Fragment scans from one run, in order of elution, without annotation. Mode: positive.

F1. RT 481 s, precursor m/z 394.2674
133.088 80
175.098 52
177.111 76
235.168 65
298.244 75
311.273 61
320.125 66
325.166 59
343.182 63
383.258 52
391.745 100
391.831 49
392.214 93
392.250 59

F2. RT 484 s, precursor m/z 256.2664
93.068 92
100.071 96
120.002 96
121.104 74
172.173 88
175.108 92
175.148 100
178.980 80
181.159 88
190.948 84
197.030 90
217.933 90

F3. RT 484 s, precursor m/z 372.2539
227.065 85
258.281 59
263.124 63
268.256 68
323.231 75
363.692 71
369.243 68
369.303 66
369.744 92
370.246 100
370.300 61
370.338 73

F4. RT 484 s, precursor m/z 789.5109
158.968 9
292.977 9
321.204 11
420.858 8
498.905 9
541.294 9
551.314 8
621.801 8
640.818 8
659.327 8
683.233 10
684.795 8
700.309 8
702.528 7
721.365 9
721.505 100
721.607 7
722.510 25
723.509 15
724.524 8
743.314 7
774.445 8

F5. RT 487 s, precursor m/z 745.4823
128.955 6
158.964 16
226.945 12
327.131 7
330.311 7
472.052 6
477.156 7
530.829 6
549.834 7
630.372 7
675.783 7
676.450 6
677.482 100
678.484 29
679.486 13
680.515 7
693.359 6
699.448 5
700.465 11
709.375 8
724.668 6
743.482 7

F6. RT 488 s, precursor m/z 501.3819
135.053 77
139.148 81
190.924 79
199.084 87
201.125 94
226.951 77
236.133 81
247.874 100
330.919 74
335.067 74
364.935 96
400.873 91
457.221 87
498.311 77
499.245 89
499.294 68

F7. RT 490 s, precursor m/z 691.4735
216.915 63
226.948 79
284.291 82
293.169 75
326.891 72
333.088 63
341.694 91
355.120 75
356.908 70
362.935 63
437.135 61
447.217 65
451.216 68
471.220 100
472.828 61
476.732 81
482.241 67
577.822 72
633.449 65
645.739 67
662.302 72
675.159 98

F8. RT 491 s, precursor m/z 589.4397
135.049 48
226.948 52
232.126 49
254.143 61
266.168 60
270.963 54
332.932 49
366.271 60
373.918 49
393.338 53
399.301 57
411.379 63
412.357 100
434.226 49
453.765 60
474.864 49
506.983 54
532.298 54
580.691 62
584.479 49
587.395 49
587.454 54

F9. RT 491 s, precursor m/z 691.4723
142.087 100
288.913 52
306.272 73
350.896 81
399.250 73
577.803 73
593.335 81
621.753 75
622.061 90
636.762 81
689.456 69
689.576 73

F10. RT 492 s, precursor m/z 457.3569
155.138 96
162.086 98
199.062 98
231.122 72
261.123 100
413.890 80
443.860 96
454.337 100

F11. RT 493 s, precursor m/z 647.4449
226.953 82
322.826 85
336.862 76
402.860 64
403.820 75
407.178 85
442.342 71
442.870 82
481.130 73
504.775 73
515.885 100
515.939 87
527.368 64
534.532 65
561.715 93
590.448 67
591.450 65
626.456 96
645.401 62

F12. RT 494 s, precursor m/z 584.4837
111.078 7
113.131 9
117.090 7
133.085 22
135.093 8
177.114 16
221.134 12
226.953 10
243.944 8
265.166 14
276.164 7
286.281 7
319.167 7
329.316 9
363.089 8
371.227 17
372.236 7
479.389 8
503.367 7
567.448 100
568.448 32
581.329 10

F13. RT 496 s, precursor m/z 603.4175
158.064 75
263.169 63
293.175 77
335.110 65
362.926 81
363.135 100
397.061 70
402.940 74
411.160 63
447.313 74
466.886 70
467.041 77
471.124 67
505.388 61
515.345 49
545.417 61
545.744 84
546.403 84

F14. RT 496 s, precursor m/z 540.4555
111.114 16
133.084 53
135.104 25
177.112 18
178.121 25
188.094 16
209.994 15
239.143 17
241.257 23
288.109 15
327.207 27
343.222 15
359.420 22
373.332 17
462.454 15
523.418 100
524.422 64
525.443 23
537.361 20
538.293 20
538.538 15
540.450 70

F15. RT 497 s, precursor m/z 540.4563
133.083 12
177.117 13
178.113 14
221.148 16
266.168 13
285.279 16
286.291 13
293.216 14
327.197 24
329.180 13
329.305 13
349.193 13
416.266 13
421.333 16
457.307 13
490.779 13
498.486 12
523.420 98
524.425 100

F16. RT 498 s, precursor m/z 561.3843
226.948 4
243.174 4
257.208 4
288.914 8
348.230 5
366.900 5
385.280 5
427.303 7
431.315 4
453.247 5
473.326 4
501.376 11
517.334 4
519.264 4
526.359 6
558.678 5
558.753 7
559.322 6
559.382 100
559.694 5
559.868 5
561.378 21

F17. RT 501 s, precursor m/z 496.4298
117.094 15
140.060 15
161.114 15
177.108 15
178.117 22
185.011 17
196.126 15
197.228 17
204.171 15
221.142 13
226.952 44
266.908 17
283.176 27
306.703 16
362.935 16
383.862 15
479.390 74
480.393 29
493.199 24
493.259 14
494.210 14
494.564 100

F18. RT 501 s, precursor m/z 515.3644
217.114 100
242.929 90
275.113 73
283.254 60
291.201 85
357.840 68
367.773 58
377.222 72
379.914 65
380.919 62
428.298 67
457.347 73
458.343 52
463.237 68
511.829 87
512.328 58
512.847 73

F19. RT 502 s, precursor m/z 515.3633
103.038 51
133.088 89
145.046 54
168.105 68
186.068 65
218.101 48
226.946 95
244.928 48
263.126 56
301.173 68
309.663 70
323.681 51
409.318 59
413.294 71
452.082 67
457.352 100
458.345 49
471.342 48
495.809 51
511.830 91
512.338 52
513.407 56

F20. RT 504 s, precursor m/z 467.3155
133.083 67
133.978 57
210.112 70
215.119 58
351.209 100
351.700 73
357.197 60
426.282 66
456.316 93
464.790 72

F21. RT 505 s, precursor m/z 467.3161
144.077 100
158.963 58
158.988 68
241.065 72
252.875 63
283.250 60
294.358 78
351.199 63
353.263 53
415.084 72
421.156 58
423.275 62
426.874 58
456.319 67
464.296 68

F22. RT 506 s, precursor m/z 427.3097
158.966 51
226.953 100
247.197 53
288.915 40
311.302 46
318.165 44
331.165 43
357.152 43
386.166 52
411.326 49
424.760 59
425.268 62
425.350 48

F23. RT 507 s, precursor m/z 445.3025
128.957 53
134.091 49
163.086 41
177.100 42
188.105 49
199.118 44
210.116 49
226.950 44
265.163 37
306.884 90
316.181 39
319.140 50
329.195 42
397.856 39
424.186 52
431.390 54
434.305 45
434.797 38
442.324 70
442.775 41
443.279 71
443.311 100

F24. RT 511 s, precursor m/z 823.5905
226.954 100
498.906 55
534.862 56
617.936 48
619.837 59
620.858 75
662.960 64
679.238 52
699.803 48
737.232 53
750.287 80
821.420 48
822.048 49

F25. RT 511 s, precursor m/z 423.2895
250.919 70
288.923 49
292.908 55
308.172 58
318.186 62
318.690 83
341.745 70
349.169 62
353.276 65
357.151 52
385.263 55
420.278 71
420.760 58
421.242 100

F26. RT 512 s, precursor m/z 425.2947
159.004 4
219.004 5
220.934 7
225.275 4
288.919 4
290.981 5
313.273 4
323.137 6
330.886 5
338.328 5
375.319 4
379.305 4
385.025 5
393.349 4
394.107 6
394.736 4
403.128 5
406.223 4
409.000 5
416.241 4
423.281 100
423.781 80

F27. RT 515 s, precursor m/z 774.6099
158.961 93
216.924 56
220.938 61
226.955 65
278.225 58
323.273 71
362.923 100
384.136 49
414.201 53
430.906 54
490.250 67
498.939 60
544.035 58
570.976 57
595.247 54
634.874 49
672.724 65
697.233 49
709.066 58
724.348 62
772.515 50

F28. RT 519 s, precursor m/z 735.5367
129.969 45
133.085 48
158.962 70
226.943 100
227.959 70
288.922 87
297.024 52
353.287 62
357.193 55
368.101 48
374.182 47
457.294 52
484.335 47
518.823 63
522.601 53
650.748 49
667.200 53
667.391 59
690.819 47
710.613 45
711.759 50
731.644 47

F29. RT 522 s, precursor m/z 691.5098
141.132 32
151.147 34
185.109 42
201.159 34
226.949 100
237.074 33
242.910 32
362.924 43
365.266 58
388.286 41
420.871 35
422.854 35
486.854 33
518.724 38
526.870 46
587.676 45
611.813 42
623.253 39
632.339 47
673.349 36
678.908 34
688.928 46

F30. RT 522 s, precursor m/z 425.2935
116.078 82
217.105 100
240.926 86
273.133 71
288.920 46
336.705 80
358.835 77
385.192 80
423.273 70
423.440 91
423.782 98

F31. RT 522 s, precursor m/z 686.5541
226.950 80
249.161 77
287.305 68
288.924 71
367.048 86
424.891 80
457.295 54
506.942 79
578.975 68
598.261 68
650.014 100
650.425 82
650.922 79
666.570 98
669.502 68
670.501 43
670.558 63

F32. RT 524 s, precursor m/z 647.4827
238.901 43
270.917 50
357.912 49
376.899 41
379.915 41
403.261 49
444.846 50
456.878 48
469.971 50
489.941 48
545.796 42
549.798 46
552.471 60
564.365 42
570.396 44
572.142 42
613.374 42
643.550 43
644.516 100
645.288 47
645.541 42
645.612 49

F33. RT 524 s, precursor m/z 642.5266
145.118 21
158.964 20
172.095 25
210.110 20
258.182 23
288.832 21
311.178 21
313.278 21
319.123 37
323.238 23
386.863 24
412.110 22
418.865 21
419.214 71
437.163 22
440.724 25
497.366 21
534.749 21
606.419 31
636.330 25
638.405 20
642.518 100

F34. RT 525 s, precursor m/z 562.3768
220.933 29
226.957 27
288.921 20
365.258 28
419.231 37
428.356 26
430.917 51
434.902 29
479.316 29
552.877 28
559.390 19
559.563 25
560.388 100

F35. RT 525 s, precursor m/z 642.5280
134.086 39
155.110 36
192.067 41
197.087 43
226.948 30
227.065 34
255.261 35
305.169 44
309.201 32
333.924 29
340.914 37
398.184 28
415.271 42
415.998 32
419.208 100
420.210 33
540.762 37
563.278 32
598.451 28
606.374 32
625.493 34
640.594 43

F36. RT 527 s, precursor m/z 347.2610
151.096 100
234.089 46
235.124 89
301.217 57
304.967 52
344.174 62
345.168 44

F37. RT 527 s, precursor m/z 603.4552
129.093 59
139.019 84
158.971 79
213.103 64
235.122 67
243.935 61
265.097 89
277.134 66
277.164 59
277.187 62
286.911 69
359.171 69
381.223 82
455.332 100
456.362 69
468.875 72
538.972 62
554.844 71
569.383 72
584.423 79
600.356 61
601.361 75

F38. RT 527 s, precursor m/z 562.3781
188.099 18
233.194 22
235.119 17
288.922 36
317.094 18
374.275 16
395.227 21
396.752 16
424.913 17
430.908 27
441.317 20
461.017 16
488.017 20
496.243 16
513.077 18
530.375 21
551.873 13
552.367 19
552.405 29
559.413 100
559.898 23
560.415 25

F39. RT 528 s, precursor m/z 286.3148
220.934 100
268.299 41
284.299 61

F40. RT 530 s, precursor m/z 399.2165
121.060 68
175.108 73
175.952 59
179.111 86
193.214 81
202.834 56
283.261 60
287.302 56
303.901 75
353.221 68
357.208 60
363.294 73
364.737 64
374.406 65
377.772 57
378.934 60
397.226 100
397.301 57

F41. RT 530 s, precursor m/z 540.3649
134.088 62
220.938 58
221.145 55
226.954 57
249.047 50
269.964 54
280.128 49
327.193 64
362.938 55
404.909 47
417.249 51
449.125 67
474.951 54
498.494 58
504.315 54
529.871 62
530.385 59
537.333 53
537.440 55
537.887 100
538.374 62
538.501 51

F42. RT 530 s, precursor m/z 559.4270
144.929 58
153.089 70
157.035 51
158.961 58
188.094 58
220.924 39
237.110 52
240.123 64
288.919 100
313.267 68
318.240 58
399.326 68
498.352 55
524.465 52
539.435 52
556.477 62

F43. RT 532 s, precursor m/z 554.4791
221.145 28
226.949 40
226.972 28
233.121 24
242.926 31
254.171 28
313.303 24
327.201 28
338.189 28
343.313 22
347.906 27
366.907 28
368.376 37
394.294 35
407.207 30
489.307 28
518.343 39
518.845 26
537.434 100
538.284 28
552.367 25
552.826 33

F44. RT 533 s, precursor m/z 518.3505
158.961 12
188.104 7
226.957 11
300.231 8
346.113 7
355.222 8
364.206 7
364.928 10
366.260 9
383.840 8
396.226 8
406.240 7
413.162 8
453.159 8
473.829 7
481.331 9
507.350 19
514.920 7
515.389 100
515.865 17
516.393 85
516.515 15

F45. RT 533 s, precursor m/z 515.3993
117.071 80
226.949 87
229.143 96
243.944 100
312.001 80
395.711 98

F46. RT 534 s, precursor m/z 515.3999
155.098 2
158.965 2
187.225 1
210.112 2
226.952 3
243.935 1
255.068 2
270.905 1
292.920 2
312.012 1
378.819 1
381.318 1
396.341 2
447.891 2
460.284 1
475.447 2
480.246 1
507.342 3
507.383 1
513.345 3
513.535 2
515.393 100

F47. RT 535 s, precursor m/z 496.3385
133.086 10
142.935 11
158.962 21
166.084 11
177.108 16
210.119 10
211.240 11
226.951 51
270.311 12
317.095 11
320.899 10
362.925 32
366.775 13
431.704 10
473.803 11
485.842 34
486.341 11
493.410 17
493.860 17
494.334 13
494.416 25
494.564 100

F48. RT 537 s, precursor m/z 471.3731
128.001 3
131.066 3
155.180 3
177.113 5
200.951 4
221.142 3
268.954 3
319.872 3
327.296 3
336.920 2
341.186 3
365.692 3
386.194 3
396.205 3
403.209 3
439.030 4
449.167 2
454.283 2
468.529 2
468.846 3
469.300 5
471.366 100

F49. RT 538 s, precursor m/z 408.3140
108.041 8
135.007 8
138.084 8
160.818 7
166.080 7
178.118 13
192.139 8
195.129 8
220.174 15
221.173 65
222.176 13
223.180 9
236.163 16
250.176 100
251.176 14
266.170 20
267.172 8
362.001 7
362.298 11
363.307 9
405.261 6
406.290 16

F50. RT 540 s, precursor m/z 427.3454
93.070 27
108.089 26
109.101 26
173.084 30
199.121 28
215.066 25
226.950 100
251.128 21
289.916 19
294.933 24
310.866 20
314.251 20
315.141 20
320.884 19
354.898 27
367.788 20
379.213 22
382.834 25
391.193 20
397.362 23
424.796 22
425.286 37

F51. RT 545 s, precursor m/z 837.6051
158.958 66
184.075 66
226.947 100
272.951 64
299.124 70
301.205 54
342.101 59
360.911 64
368.261 90
395.736 90
430.910 86
454.361 59
499.297 70
609.312 63
636.142 64
702.844 70
777.488 59
781.011 66

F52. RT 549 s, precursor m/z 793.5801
158.964 61
226.951 100
269.014 52
288.931 58
330.923 50
371.252 45
408.311 88
420.794 49
430.894 58
452.511 46
533.797 48
540.277 56
592.814 46
625.965 55
678.908 55
709.385 60
723.385 56
737.289 77
750.786 46
772.516 74
779.407 68
791.221 62

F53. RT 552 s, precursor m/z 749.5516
158.966 5
160.970 5
226.950 14
234.116 5
321.854 4
391.315 5
419.174 5
447.896 5
508.229 5
519.368 4
580.772 5
612.048 5
651.846 5
670.985 5
674.940 5
678.788 5
709.378 100
710.386 69
711.379 53
712.376 20
723.292 5
747.316 5

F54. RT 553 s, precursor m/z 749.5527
90.978 5
103.036 4
123.117 5
226.950 9
242.917 4
294.212 4
455.266 4
486.063 4
491.811 4
558.870 4
637.294 5
663.628 4
683.391 4
688.766 4
693.356 4
709.381 100
710.384 47
711.380 49
712.387 21
713.386 7
735.436 4
747.859 4

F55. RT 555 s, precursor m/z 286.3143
102.089 2
158.152 2
213.921 2
233.891 2
250.145 3
258.829 3
279.765 2
283.747 2
284.022 2
284.294 100

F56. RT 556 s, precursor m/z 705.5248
158.958 29
175.135 23
185.084 25
226.952 100
227.955 25
230.930 23
231.051 32
298.857 25
303.118 24
362.932 55
363.959 31
389.869 23
430.911 42
466.526 39
488.890 21
499.958 25
500.488 21
534.888 24
620.355 35
641.150 27
643.778 21
702.421 22

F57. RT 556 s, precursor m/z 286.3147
158.187 13
211.031 14
230.159 13
261.153 11
268.298 9
284.295 100

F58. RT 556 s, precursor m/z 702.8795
90.974 59
133.087 60
145.001 43
158.961 29
226.949 34
310.042 37
313.282 33
362.870 29
362.929 47
423.326 29
430.912 100
431.914 31
452.833 34
496.977 38
498.909 48
499.905 47
534.602 29
640.223 37
683.928 42
699.468 25
700.007 42
700.576 43

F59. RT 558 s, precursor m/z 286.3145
98.003 15
127.146 17
133.980 14
163.004 17
175.093 23
178.002 14
187.142 14
187.873 16
217.860 15
220.942 17
223.138 18
243.143 19
250.917 16
253.100 17
268.298 26
269.301 13
284.295 100
284.332 23

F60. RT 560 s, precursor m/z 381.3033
109.101 100
127.108 54
128.955 60
147.944 54
179.073 45
221.141 48
226.961 68
243.950 50
281.174 52
289.759 62
295.197 48
300.813 50
307.247 55
311.195 51
314.180 56
331.364 85
335.862 55
346.949 45
363.886 54
365.341 49
378.298 74
379.189 49

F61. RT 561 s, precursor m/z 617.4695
132.982 68
195.094 79
209.155 72
257.108 65
263.124 70
315.052 61
329.233 72
345.160 61
360.174 79
441.321 81
455.342 63
465.760 77
469.346 100
523.221 95
604.106 61
614.339 68

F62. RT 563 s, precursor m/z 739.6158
158.961 7
206.764 8
226.945 6
235.127 15
252.808 8
337.183 7
381.292 100
382.296 22
383.298 5
385.234 15
425.267 6
469.289 8
555.801 8
603.764 7
612.772 7
735.477 5
736.493 5
737.491 6

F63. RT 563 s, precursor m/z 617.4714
213.115 59
225.215 72
226.957 63
260.120 65
263.123 100
315.056 62
315.314 63
359.174 61
385.263 68
391.713 66
478.178 56
485.023 62
531.109 70
534.831 73
535.904 55
554.029 63
579.281 97
584.365 56
614.510 65
615.335 65
615.826 66
615.866 58

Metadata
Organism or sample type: Cyanobacteria
MS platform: maXis
Preparation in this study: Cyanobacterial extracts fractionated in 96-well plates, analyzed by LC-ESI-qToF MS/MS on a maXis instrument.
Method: LC-ESI-qToF MS/MS, maXis
Project: Cyanobacteria
